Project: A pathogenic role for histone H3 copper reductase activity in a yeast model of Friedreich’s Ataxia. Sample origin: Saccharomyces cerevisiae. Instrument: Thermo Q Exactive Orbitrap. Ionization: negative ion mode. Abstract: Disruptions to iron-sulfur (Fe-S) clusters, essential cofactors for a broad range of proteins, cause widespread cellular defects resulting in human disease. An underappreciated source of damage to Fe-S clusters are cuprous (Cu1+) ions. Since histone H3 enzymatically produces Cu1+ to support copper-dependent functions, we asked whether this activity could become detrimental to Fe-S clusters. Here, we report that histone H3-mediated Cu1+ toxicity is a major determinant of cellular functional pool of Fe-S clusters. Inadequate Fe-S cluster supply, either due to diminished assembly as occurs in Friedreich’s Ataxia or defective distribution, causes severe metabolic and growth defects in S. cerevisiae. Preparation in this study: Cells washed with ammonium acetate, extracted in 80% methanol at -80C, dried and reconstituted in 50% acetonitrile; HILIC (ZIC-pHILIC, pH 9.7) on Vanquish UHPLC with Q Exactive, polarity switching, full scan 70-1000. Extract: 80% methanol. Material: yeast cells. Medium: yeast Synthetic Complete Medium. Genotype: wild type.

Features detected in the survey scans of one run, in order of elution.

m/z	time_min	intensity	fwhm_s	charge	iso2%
173.1031	17.17	1.8e5	138	-	-
133.0128	17.17	1.9e4	162	-	-
256.8630	17.23	3.8e4	94	-	-
103.9975	17.23	3.2e4	363	-	-
382.8170	17.23	2.2e4	70	-	-
263.8624	17.23	1.8e4	70	-	-
94.9916	17.29	3.0e5	52	-	-
260.8791	17.29	1.0e5	84	-	-
298.8759	17.29	2.8e4	80	-	-
304.8687	17.35	3.7e4	87	-	-
156.9070	17.35	3.4e4	46	-	-
360.8246	17.40	1.6e4	101	-	-
94.9916	17.47	3.1e5	14	-	-
278.8768	17.52	1.9e4	84	-	-
216.9302	17.64	3.7e4	165	-	-
326.8505	17.69	3.6e4	94	-	-
210.9251	17.69	3.5e4	198	-	-
204.9121	17.75	1.7e5	161	-	-
187.9331	17.75	2.6e4	134	-	-
240.8891	17.87	2.6e4	144	-	-
287.9920	17.87	1.8e4	154	-	-
174.9168	17.93	3.4e4	144	-	-
293.1752	17.93	1.7e4	363	-	-
166.0604	17.93	1.6e4	62	-	-
94.9916	17.98	3.8e5	31	-	-
182.9547	17.98	4.0e4	128	-	-
134.9240	17.98	2.5e4	38	-	-
270.8924	18.10	2.5e4	208	-	-
306.0023	18.10	1.9e4	178	-	-
282.9023	18.10	1.9e4	171	-	-
244.9050	18.15	5.6e4	164	-	-
182.9562	18.15	3.8e4	52	-	-
78.9576	18.15	2.5e4	370	-	-
327.9841	18.15	1.9e4	208	-	-
238.8882	18.21	4.4e4	211	-	-
250.9180	18.21	1.6e4	198	-	-
182.8984	18.27	2.3e4	105	-	-
310.8766	18.50	1.6e4	153	-	-
182.9967	18.56	2.6e4	17	-	-
134.9241	18.56	1.8e4	71	-	-
328.0575	18.61	3.2e4	325	-	-
194.9047	18.89	4.5e5	221	-	-
94.9916	18.89	4.4e5	34	-	-
114.9326	18.89	7.6e4	253	-	-
195.9047	18.89	6.9e4	217	-	-
118.9254	18.89	4.4e4	207	-	-
156.9198	18.89	1.7e4	236	-	-
182.9358	18.95	4.0e4	98	-	-
158.9426	18.95	2.2e4	327	-	-
196.9022	19.01	1.6e4	208	-	-
94.9916	19.23	4.4e5	17	-	-
117.9272	19.23	1.8e5	250	1	-
143.9142	19.23	2.4e4	257	-	-
192.9103	19.23	2.3e4	211	-	-
182.9384	19.23	1.9e4	27	-	-
83.9927	19.29	1.7e4	366	-	-
99.9702	19.46	2.5e4	369	-	-
136.9607	19.46	2.5e4	327	-	-
182.8962	19.51	3.1e4	20	-	-
182.9549	19.62	3.5e4	74	-	-
182.9549	20.08	3.4e4	138	-	-
182.9303	20.14	5.0e4	51	-	-
182.9382	20.14	1.8e4	10	-	-
118.9501	20.36	2.3e4	347	-	-
156.9474	20.36	1.9e4	290	-	-
182.9912	20.75	2.9e4	23	-	-
234.9440	20.81	2.5e4	269	-	-
94.9916	20.92	4.9e5	104	-	-
178.9743	21.03	2.7e4	283	-	-
182.8975	21.03	2.5e4	60	-	-
165.9421	21.03	2.0e4	303	-	-
120.9709	21.08	1.4e5	363	-	-
94.9916	21.24	5.0e5	13	-	-
254.9184	21.52	6.9e4	275	-	-
183.0285	21.63	3.2e4	127	-	-
182.9303	21.69	3.4e4	43	-	-
94.9916	21.80	5.1e5	90	-	-
154.9584	21.80	4.2e4	289	-	-
134.9597	21.80	4.1e4	320	-	-
250.9469	21.86	1.5e5	281	-	-
200.9562	21.86	4.5e4	290	-	-
182.9554	21.97	3.4e4	130	-	-
172.9691	22.08	2.0e5	289	-	-
154.9708	22.08	3.6e4	239	-	-
232.9487	22.08	1.7e4	215	-	-
194.9513	22.14	8.4e4	272	-	-
158.9747	22.14	2.4e4	272	-	-
168.9598	22.19	4.6e4	232	-	-
182.9548	22.19	3.6e4	50	-	-
182.8979	22.19	2.6e4	60	-	-
152.9821	22.25	2.6e4	232	-	-
294.9108	22.25	2.0e4	265	-	-
92.0240	22.25	1.7e4	154	-	-
176.9409	22.31	1.7e4	283	-	-
134.9841	22.47	6.8e4	296	-	-
288.0697	22.47	4.3e4	228	-	-
166.0604	22.47	3.0e4	235	-	-
101.0342	22.53	1.8e4	237	-	-
90.9699	22.59	2.1e5	327	-	-
243.9798	22.59	2.7e4	268	-	-
